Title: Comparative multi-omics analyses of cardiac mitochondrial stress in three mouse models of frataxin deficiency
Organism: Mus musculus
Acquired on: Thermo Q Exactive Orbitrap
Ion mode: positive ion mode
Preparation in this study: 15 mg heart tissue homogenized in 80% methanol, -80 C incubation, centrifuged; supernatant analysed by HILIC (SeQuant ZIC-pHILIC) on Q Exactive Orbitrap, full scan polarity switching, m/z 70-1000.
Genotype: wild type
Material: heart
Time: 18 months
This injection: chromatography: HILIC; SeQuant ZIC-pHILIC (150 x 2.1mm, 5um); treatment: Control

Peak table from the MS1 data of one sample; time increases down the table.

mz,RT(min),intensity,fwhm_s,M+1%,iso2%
294.100,5.34,8.3e4,15,-,-
316.174,5.34,7.4e4,14,-,-
268.127,5.34,7.4e4,13,-,-
105.042,5.36,3.2e5,8,-,-
112.087,5.36,1.4e5,73,-,-
250.051,5.36,5.8e4,16,-,-
103.086,5.36,5.1e4,100,-,-
286.104,5.36,4.4e4,10,-,-
279.093,5.36,3.4e4,208,-,-
218.186,5.36,3.3e4,11,-,-
264.126,5.36,2.6e4,9,-,-
117.066,5.36,2.6e4,210,-,-
290.085,5.38,2.2e5,10,10,-
479.191,5.38,1.8e5,13,19,-
460.217,5.38,9.7e4,15,-,-
312.110,5.38,8.0e4,15,-,-
330.202,5.38,6.9e4,15,-,-
587.150,5.38,4.5e4,11,-,-
165.925,5.38,4.2e4,129,-,-
273.059,5.38,3.7e4,9,-,-
413.102,5.38,3.5e4,14,-,-
266.152,5.38,3.1e4,8,-,-
557.168,5.38,3.0e4,8,-,-
178.071,5.38,2.6e4,14,-,-
229.154,5.40,8.3e4,22,-,-
146.019,5.40,6.9e4,191,-,-
180.105,5.40,5.1e4,61,-,-
134.117,5.40,4.6e4,13,-,-
83.063,5.40,4.2e4,15,-,-
261.120,5.40,3.9e4,13,-,-
192.138,5.40,3.3e4,40,-,-
82.945,5.40,3.2e4,24,-,-
350.094,5.42,1.7e5,18,23,19
372.076,5.42,1.2e5,16,26,15
213.123,5.42,4.4e4,64,-,-
405.199,5.42,4.2e4,15,-,-
270.147,5.42,3.1e4,14,-,-
268.136,5.42,2.8e4,14,-,-
268.221,5.42,2.6e4,10,-,-
137.059,5.44,2.2e5,10,-,-
